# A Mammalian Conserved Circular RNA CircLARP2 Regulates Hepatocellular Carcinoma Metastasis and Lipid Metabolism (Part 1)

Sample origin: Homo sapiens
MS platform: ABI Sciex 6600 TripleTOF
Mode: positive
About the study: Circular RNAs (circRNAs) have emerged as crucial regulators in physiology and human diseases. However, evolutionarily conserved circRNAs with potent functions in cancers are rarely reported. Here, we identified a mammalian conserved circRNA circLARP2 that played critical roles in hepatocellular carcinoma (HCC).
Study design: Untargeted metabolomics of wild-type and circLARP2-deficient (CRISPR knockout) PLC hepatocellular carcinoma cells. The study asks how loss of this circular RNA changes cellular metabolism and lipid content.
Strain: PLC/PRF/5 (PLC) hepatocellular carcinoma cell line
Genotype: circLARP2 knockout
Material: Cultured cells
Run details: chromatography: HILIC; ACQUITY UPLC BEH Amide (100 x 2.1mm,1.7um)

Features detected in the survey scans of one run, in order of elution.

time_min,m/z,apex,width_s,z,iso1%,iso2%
10.94,308.2938,1.2e7,11,-,-,-
10.94,1542.1465,1.1e7,5,1,87,50
10.94,1595.2177,3.5e6,7,-,-,-
10.94,706.5363,2.7e6,5,-,-,-
10.96,1536.0958,3.1e7,6,1,88,50
10.96,1554.1447,1.1e7,5,1,135,97
10.96,806.6038,3.6e6,6,-,-,-
10.97,1504.1651,2.3e7,6,-,-,-
10.97,1506.1684,1.1e7,10,-,-,-
10.97,657.5803,9.2e6,9,1,53,-
10.97,341.3043,7.0e6,7,-,-,-
10.97,1470.0872,4.6e6,13,1,75,-
10.99,653.5487,2.7e7,7,1,52,-
10.99,1530.1495,1.6e7,8,-,-,-
10.99,714.5409,1.0e7,10,1,46,-
10.99,1480.1509,4.1e6,3,-,-,-
10.99,764.5564,9.3e6,3,-,-,-
10.99,1562.1122,7.0e6,4,1,68,-
10.99,850.6294,5.5e6,19,1,81,-
11.00,862.6299,3.1e7,7,1,63,18
11.00,806.5656,3.4e6,11,-,-,-
11.01,1436.1433,3.1e7,6,1,109,56
11.01,1493.1696,1.9e7,10,-,-,-
11.01,750.5892,1.7e7,6,-,-,-
11.01,888.6459,1.1e7,6,-,-,-
11.01,740.5528,9.2e6,8,-,-,-
11.01,766.5330,8.0e6,12,-,-,-
11.01,478.3283,4.7e6,6,-,-,-
11.03,1466.9068,2.4e7,6,1,77,41
11.03,813.6575,4.2e6,7,-,-,-
11.03,1497.1182,3.6e6,4,-,-,-
11.04,834.5940,3.0e6,5,-,-,-
11.05,836.6143,3.0e7,7,1,66,-
11.05,1531.1827,2.2e7,7,1,61,-
11.05,829.6761,1.2e7,7,1,53,-
11.05,767.5360,4.4e6,10,-,-,-
11.05,741.5589,3.4e6,5,-,-,-
11.07,1440.8906,1.1e7,5,1,75,-
11.07,778.6097,4.7e6,22,-,-,-
11.08,1556.1971,2.3e7,5,1,96,69
11.08,1586.2110,6.3e6,11,1,93,-
11.08,217.9577,4.1e6,18,-,-,-
11.09,1544.1990,2.6e7,7,1,99,-
11.09,1566.2087,1.1e7,9,1,75,-
11.09,1582.2046,6.8e6,9,1,87,-
11.09,1564.1929,6.4e6,9,1,95,-
11.09,1571.2133,6.0e6,11,-,-,-
11.10,766.5703,2.4e7,7,1,39,-
11.10,1540.1999,1.9e7,7,1,55,-
11.10,1521.1864,1.4e7,4,-,-,-
11.10,1538.1822,1.1e7,6,1,112,-
11.10,1549.2005,1.0e7,10,-,-,-
11.10,537.5344,8.0e6,8,-,-,-
11.10,504.3435,6.5e6,7,-,-,-
11.10,1263.8275,4.4e6,3,-,-,-
11.10,803.6624,4.0e6,8,-,-,-
11.10,813.6639,3.8e6,4,-,-,-
11.10,1594.2163,3.6e6,5,-,-,-
11.10,1596.2237,3.0e6,5,-,-,-
11.12,645.5805,7.7e6,5,-,-,-
11.12,522.5234,6.6e6,6,-,-,-
11.12,834.6361,2.9e6,3,-,-,-
11.13,848.6493,2.8e7,9,1,62,-
11.13,540.5339,2.7e7,6,1,42,-
11.13,1551.1511,9.1e6,4,-,-,-
11.13,1570.2081,6.8e6,9,-,-,-
11.13,523.5262,4.5e6,3,-,-,-
11.13,1569.2082,4.3e6,5,-,-,-
11.14,706.5373,3.4e6,14,-,-,-
11.16,635.5385,3.0e7,8,1,54,-
11.16,1440.1696,1.7e7,6,1,88,45
11.16,385.2726,1.2e7,6,-,-,-
11.16,392.2912,9.0e6,8,-,-,-
11.16,1574.2052,7.8e6,7,1,79,-
11.16,742.5692,7.7e6,14,-,-,-
11.16,1497.1377,7.4e6,5,-,-,-
11.16,1552.1106,6.2e6,5,-,-,-
11.16,508.2811,5.8e6,5,-,-,-
11.16,832.6200,5.0e6,7,-,-,-
11.16,294.3146,4.6e6,5,-,-,-
11.16,809.6197,4.1e6,7,-,-,-
11.19,802.5742,9.7e6,8,1,51,-
11.19,798.5371,3.7e6,6,-,-,-
11.19,1577.1703,3.3e6,4,-,-,-
11.20,1546.2159,2.9e7,10,1,87,46
11.20,1522.1574,1.5e7,6,1,130,75
11.20,797.6555,9.9e6,6,1,62,-
11.20,1498.1526,6.8e6,10,1,85,54
11.20,1553.1130,6.0e6,5,-,-,-
11.20,804.6240,3.0e6,6,-,-,-
11.20,735.5717,2.9e6,6,-,-,-
11.20,389.3037,2.6e6,4,-,-,-
11.21,1559.2106,5.8e6,16,-,-,-
11.21,363.2877,3.9e6,8,-,-,-
11.21,731.5767,3.5e6,7,-,-,-
11.21,1480.1612,3.1e6,6,-,-,-
11.22,1472.1362,9.3e6,7,1,70,-
11.24,585.5228,8.5e6,7,-,-,-
11.24,1584.2257,3.9e6,14,-,-,-
11.24,486.2973,3.3e6,5,-,-,-
11.24,1470.2007,2.9e6,5,-,-,-
11.24,226.1196,2.7e6,10,-,-,-
11.25,756.5524,1.4e7,6,1,41,-
11.25,1533.1989,8.1e6,16,-,-,-
11.25,594.5799,7.3e6,7,-,-,-
11.25,1507.1832,7.1e6,14,1,65,-
11.25,615.5340,3.6e6,5,-,-,-
11.26,785.6230,1.1e7,21,-,-,-
11.28,1525.1725,7.4e6,8,1,62,-
11.32,1491.1764,6.5e6,6,-,-,-
11.32,1106.7550,4.3e6,3,-,-,-
11.32,641.5496,2.8e6,5,-,-,-
11.33,1542.2165,2.2e7,8,1,86,103
11.33,534.5236,1.3e7,6,1,32,-
11.33,1568.2320,1.1e7,8,1,81,73
11.33,782.5666,1.1e7,11,1,48,-
11.33,714.5402,8.9e6,7,1,40,-
11.33,637.5542,8.3e6,10,1,63,-
11.33,820.5822,6.3e6,8,1,59,-
11.33,1572.2294,5.7e6,5,1,73,-
11.33,756.5869,5.3e6,13,1,56,-
11.33,1522.2244,3.0e6,5,-,-,-
11.33,684.5535,2.4e6,7,-,-,-
11.33,552.5340,2.4e6,5,-,-,-
11.34,1478.1822,6.1e6,8,1,84,51
11.34,1550.1834,4.1e6,4,1,81,-
11.34,766.5327,2.3e6,7,-,-,-
11.37,818.6011,7.2e6,10,1,61,-
11.37,664.4558,4.3e6,13,-,-,-
11.37,844.6181,3.1e6,3,-,-,-
11.37,516.5125,2.9e6,6,-,-,-
11.37,1567.1996,2.8e6,3,-,-,-
11.37,1080.7391,2.2e6,5,-,-,-
11.37,645.5809,2.1e6,3,-,-,-
11.38,784.6180,2.3e7,23,-,-,-
11.38,804.5890,1.6e7,7,1,53,-
11.38,540.5340,1.0e7,7,1,45,-
11.38,832.6194,9.2e6,8,1,62,-
11.38,633.5802,5.1e6,5,-,-,-
11.38,1504.1911,4.5e6,14,1,82,-
11.38,764.5569,4.1e6,8,-,-,-
11.38,706.5378,3.7e6,7,-,-,-
11.38,850.6600,2.5e6,6,-,-,-
11.38,1594.2462,2.3e6,5,-,-,-
11.39,535.5074,5.3e6,6,-,-,-
11.40,653.5484,1.4e7,6,1,42,11
11.40,810.6343,1.1e7,12,1,60,-
11.40,781.5855,4.2e6,19,-,-,-
11.40,808.5812,3.5e6,19,-,-,-
11.40,708.5086,3.2e6,4,-,-,-
11.40,793.5893,2.9e6,12,-,-,-
11.42,888.6457,2.8e7,8,1,54,-
11.42,782.6038,2.5e7,7,1,53,-
11.42,629.5485,2.4e7,13,1,50,-
11.42,792.5498,3.1e6,6,-,-,-
11.42,1378.0588,3.0e6,4,-,-,-
11.42,520.5075,3.0e6,19,-,-,-
11.42,1584.2275,2.9e6,6,-,-,-
11.43,1448.1403,1.2e7,9,-,-,-
11.43,1472.1066,9.8e6,10,-,-,-
11.43,841.6398,4.6e6,6,-,-,-
11.43,1496.1089,3.4e6,4,1,94,-
11.43,1446.0928,2.8e6,9,-,-,-
11.43,217.9572,2.0e6,8,-,-,-
11.43,628.6003,2.0e6,5,-,-,-
11.45,862.6297,2.6e7,6,1,58,-
11.45,724.5231,2.1e7,9,1,49,-
11.45,313.2728,9.0e6,8,1,30,-
11.45,716.5571,5.0e6,7,1,45,-
11.45,1132.7684,3.7e6,9,1,75,-
11.45,834.5956,3.5e6,10,1,57,-
11.45,874.6633,2.9e6,9,-,-,-
11.46,1449.1436,1.2e7,8,1,45,-
11.46,1474.1589,1.2e7,10,1,95,43
11.46,808.6197,9.8e6,11,1,67,-
11.46,1515.1532,8.9e6,5,-,-,-
11.46,1473.1075,8.8e6,9,-,-,-
11.46,1514.1488,5.9e6,10,-,-,-
11.46,631.5573,3.3e6,15,-,-,-
11.46,740.4928,3.2e6,8,-,-,-
11.46,436.2812,3.1e6,6,-,-,-
11.46,1426.0578,1.9e6,6,-,-,-
11.46,564.5330,1.8e6,7,-,-,-
11.47,1434.0874,1.4e7,6,1,81,43
11.47,266.2836,1.1e7,8,1,23,-
11.47,282.2783,2.6e6,12,-,-,-
11.47,251.2000,2.0e6,12,-,-,-
11.49,575.4294,2.2e7,6,1,41,-
11.49,462.2969,1.7e7,8,1,29,-
11.49,740.5562,9.3e6,17,1,50,-
11.49,836.6481,8.3e6,10,1,50,-
11.49,308.2939,7.5e6,7,1,25,-
11.49,620.4866,6.7e6,5,1,53,-
11.49,1461.1091,6.6e6,6,1,92,44
11.49,292.2990,5.5e6,10,-,-,-
11.49,484.2813,4.7e6,6,-,-,-
11.49,767.5755,4.3e6,15,-,-,-
11.49,1437.1401,4.2e6,7,1,45,-
11.49,803.6622,3.0e6,6,-,-,-
11.49,365.1949,2.9e6,3,-,-,-
11.49,597.4115,2.5e6,6,-,-,-
11.49,1480.2009,2.2e6,6,-,-,-
11.50,611.5384,2.4e7,8,1,44,12
11.50,617.5488,1.4e7,9,1,47,-
11.50,737.6133,9.6e6,8,-,-,-
11.50,1498.1421,4.3e6,8,-,-,-
11.51,790.5705,8.5e6,8,1,49,-
11.51,438.2970,3.8e6,7,-,-,-
11.51,641.5488,3.6e6,6,-,-,-
11.51,684.5309,2.7e6,6,-,-,-
11.51,1511.1262,2.5e6,5,-,-,-
11.51,1488.1396,2.4e6,4,-,-,-
11.51,311.2571,2.2e6,5,-,-,-
11.52,1480.1071,1.8e7,6,1,92,56
11.52,392.2915,1.4e7,7,1,29,-
11.52,340.2920,1.2e7,9,-,-,-
11.52,782.5671,1.0e7,8,1,66,-
11.52,361.2727,8.6e6,7,1,26,-
11.52,1460.1092,8.0e6,7,-,-,-
11.52,914.6613,6.1e6,9,1,70,-
11.52,1504.1059,4.7e6,5,1,91,-
11.52,1500.1635,4.3e6,11,1,81,73
11.52,279.2676,3.0e6,7,-,-,-
11.52,1447.0969,2.5e6,11,-,-,-
11.52,1481.2045,2.2e6,5,-,-,-
11.53,834.6355,1.9e7,9,1,56,-
11.53,390.2757,1.5e7,11,1,25,-
11.53,751.5483,1.3e7,7,-,-,-
11.53,1530.1213,3.6e6,4,-,-,-
11.53,785.5847,3.6e6,3,-,-,-
11.54,774.5400,6.5e6,7,1,52,-
11.54,294.3147,4.4e6,8,-,-,-
11.54,1528.1719,2.2e6,6,-,-,-
11.56,890.6607,2.6e7,9,1,58,24
11.56,1490.1501,2.1e7,6,1,84,45
11.56,637.5541,8.5e6,7,-,-,-
11.56,1464.1378,8.1e6,5,1,75,35
11.56,678.5419,4.9e6,7,1,56,-
11.56,1566.1854,4.9e6,7,1,96,70
11.56,1508.1950,4.6e6,5,1,54,-
11.56,1512.1403,3.5e6,6,-,-,-
11.56,537.5229,3.3e6,6,-,-,-
11.56,1463.1523,2.7e6,5,-,-,-
11.56,605.5468,2.6e6,8,-,-,-
11.56,784.5809,1.1e7,7,-,-,-
11.56,1540.1650,1.0e7,5,1,79,47
11.56,852.6434,9.4e6,7,1,65,-
11.56,750.5374,7.6e6,8,-,-,-
11.56,686.2005,6.2e6,7,-,-,-
11.56,1533.2015,3.8e6,6,-,-,-
11.56,805.5930,3.4e6,4,-,-,-
11.58,1516.1645,1.8e7,7,1,90,45
11.58,1562.2323,5.2e6,8,-,-,-
11.58,1454.9095,4.2e6,4,1,82,-
11.58,655.5625,2.2e6,4,-,-,-
11.59,1534.2135,1.1e7,10,1,91,55
11.59,1522.2162,7.9e6,7,1,79,69
11.59,944.6993,6.3e6,6,1,63,-
11.59,1520.1932,5.9e6,6,1,80,-
11.59,264.2679,2.3e6,5,-,-,-
11.61,684.2004,1.2e7,7,-,-,-
11.61,685.2010,8.9e6,6,-,-,-
11.61,918.6852,8.6e6,7,-,-,-
11.61,807.6350,5.4e6,5,-,-,-
11.61,662.5336,5.2e6,5,-,-,-
11.61,926.6907,4.9e6,7,-,-,-
11.61,576.5691,4.5e6,5,-,-,-
11.61,690.5652,4.0e6,5,-,-,-
11.61,900.6776,3.4e6,3,-,-,-
11.61,781.6198,3.4e6,3,-,-,-
11.61,602.5849,3.2e6,5,-,-,-
11.61,687.2023,2.4e6,5,-,-,-
11.61,563.5351,1.4e7,17,1,44,-
11.63,1560.2283,1.1e7,12,1,95,-
11.63,1584.2245,6.2e6,10,-,-,-
11.63,706.5626,4.3e6,8,-,-,-
11.64,1547.2304,1.8e7,6,1,98,60
11.64,659.5957,1.4e7,8,1,45,-
11.64,1573.2587,1.3e7,7,1,100,61
11.64,1546.2133,1.1e7,8,-,-,-
11.64,1572.2205,4.5e6,6,-,-,-
11.64,671.5226,4.4e6,3,-,-,-
11.64,716.5834,3.8e6,3,-,-,-
11.66,849.6526,1.1e7,7,-,-,-
11.66,917.6776,7.2e6,5,-,-,-
11.66,1586.2340,5.9e6,16,1,93,83
11.66,688.5478,4.0e6,8,-,-,-
11.66,1624.2180,4.0e6,17,-,-,-
11.66,217.9513,3.4e6,6,-,-,-
11.67,1543.1818,4.0e6,14,-,-,-
11.68,916.6786,6.3e6,12,-,-,-
11.68,1598.2114,5.4e6,11,-,-,-
11.68,589.5518,4.5e6,8,-,-,-
11.68,1519.1779,4.1e6,9,-,-,-
11.68,1611.2411,3.5e6,12,-,-,-
11.71,1628.2548,2.2e7,15,1,117,68
11.71,1523.2127,5.5e6,9,-,-,-
11.71,817.6809,3.4e6,5,-,-,-
11.75,1599.2819,1.5e7,9,1,105,48
11.75,1625.2937,4.8e6,9,1,105,-
11.76,820.5831,4.3e6,6,-,-,-
11.76,744.5523,2.3e6,20,-,-,-
11.78,524.5392,4.6e6,5,-,-,-
11.79,823.6389,2.1e7,10,-,-,-
11.79,796.5827,1.6e7,7,1,47,-
11.79,838.6248,1.4e7,13,1,60,-
11.79,740.5573,1.0e7,6,1,43,-
11.79,1558.1755,9.8e6,7,1,109,-
11.79,655.5635,4.8e6,8,1,45,-
11.79,970.7184,4.1e6,11,1,58,-
11.79,827.5722,3.6e6,10,-,-,-
11.79,835.6528,2.4e6,12,-,-,-
11.80,792.5515,8.3e6,5,1,41,-
11.80,1631.2617,4.2e6,14,-,-,-
11.80,1540.1325,3.8e6,4,1,86,-
11.80,575.5020,3.8e6,19,-,-,-
11.80,852.6430,3.5e6,6,-,-,-
11.81,1584.1917,6.7e6,8,1,91,-
11.83,1120.7680,4.2e6,7,1,84,-
11.83,1612.2502,3.3e6,7,1,106,-
11.83,269.2104,2.2e6,30,-,-,-
11.83,660.5985,2.0e6,13,-,-,-
11.84,833.6495,1.6e7,13,1,51,-
11.84,807.6348,1.0e7,8,1,56,-
11.84,890.6628,8.4e6,8,1,65,-
11.84,822.5962,7.2e6,7,1,50,-
11.84,826.5710,6.3e6,20,-,-,-
11.84,681.5796,3.0e6,7,-,-,-
11.85,793.5912,4.4e6,10,-,-,-
11.85,1530.1783,3.0e6,6,1,83,-
11.85,738.5384,3.0e6,12,-,-,-
11.85,663.5698,2.8e6,4,-,-,-
11.85,616.6009,2.4e6,4,-,-,-
11.85,438.4663,2.1e6,5,-,-,-
11.86,767.5752,3.2e6,9,-,-,-
11.88,364.2601,2.0e6,15,-,-,-
11.88,1619.2146,1.8e6,6,-,-,-
11.89,750.5382,3.8e6,8,1,34,-
11.89,365.3041,2.1e6,7,-,-,-
11.90,758.5671,2.3e7,9,1,44,-
11.90,782.6016,1.3e7,8,1,54,-
11.90,522.5963,1.2e7,6,1,31,-
11.90,872.6499,9.3e6,9,1,53,-
11.90,617.5491,8.7e6,7,1,33,-
11.90,792.5881,7.3e6,11,-,-,-
11.90,1654.2704,4.0e6,6,1,82,70
11.90,1590.2383,2.4e6,7,1,108,-
11.90,1592.1998,2.3e6,11,1,88,-
11.90,576.5057,1.9e6,4,-,-,-
11.91,264.2679,2.1e7,7,1,22,-
11.91,720.5516,1.9e7,7,1,46,12
11.91,810.6357,1.5e7,16,-,-,-
11.91,530.5283,1.1e7,7,1,48,-
11.91,836.6518,8.8e6,9,1,45,-
11.91,820.6173,7.9e6,12,1,53,-
11.91,766.5715,7.4e6,9,-,-,-
11.91,844.6056,5.6e6,15,1,56,-
11.91,798.5982,5.0e6,4,1,55,-
11.91,852.5852,5.0e6,12,1,60,-
11.91,782.5640,4.1e6,8,-,-,-
11.91,580.5369,3.8e6,6,-,-,-
11.91,615.4945,3.2e6,7,-,-,-
11.91,1153.7971,1.9e6,3,-,-,-
11.92,588.5310,2.7e7,6,1,37,9
11.92,868.6184,7.7e6,7,1,57,-
11.92,1154.0748,5.3e6,4,1,84,-
11.92,800.5551,3.9e6,6,1,71,-
11.92,637.5547,3.5e6,9,1,56,-
11.92,878.6011,2.5e6,7,-,-,-
11.92,604.5046,2.4e6,6,-,-,-
11.92,808.5797,2.3e6,15,-,-,-
11.93,862.6278,2.3e7,7,1,54,-
11.93,1617.2548,2.2e6,6,-,-,-
11.93,518.5287,2.0e6,7,-,-,-
11.95,579.5333,9.4e6,7,-,-,-
11.95,282.2784,4.5e6,8,-,-,-
11.95,783.5687,2.1e6,11,-,-,-
11.95,1582.1740,1.8e6,3,1,100,-
11.96,778.6196,1.5e7,13,1,23,-
11.96,818.5983,7.7e6,6,1,56,-
11.96,794.5658,4.2e6,23,1,52,-
11.96,392.2913,2.1e6,11,-,-,-
11.97,690.5405,4.7e6,7,1,33,-
11.97,601.5176,3.5e6,9,1,37,-
11.97,1588.2152,3.3e6,8,-,-,-
11.97,641.5100,2.5e6,11,-,-,-
11.99,636.5545,3.2e6,12,-,-,-
11.99,1495.9412,3.0e6,7,-,-,-
11.99,1524.1342,2.8e6,4,1,72,-
11.99,337.2728,2.5e6,15,-,-,-
11.99,1516.9192,2.1e6,4,-,-,-
11.99,790.5319,2.1e6,4,-,-,-
12.00,1540.1312,2.4e6,7,1,89,-
12.00,1574.2143,1.9e6,8,-,-,-
12.01,768.5498,2.9e7,10,1,48,-
12.01,732.5522,1.1e7,36,1,41,-
12.01,1549.1962,6.1e6,7,1,46,-
12.01,308.2939,5.9e6,7,-,-,-
12.01,1534.1738,5.6e6,8,1,115,49
12.01,602.5853,5.5e6,7,1,41,-
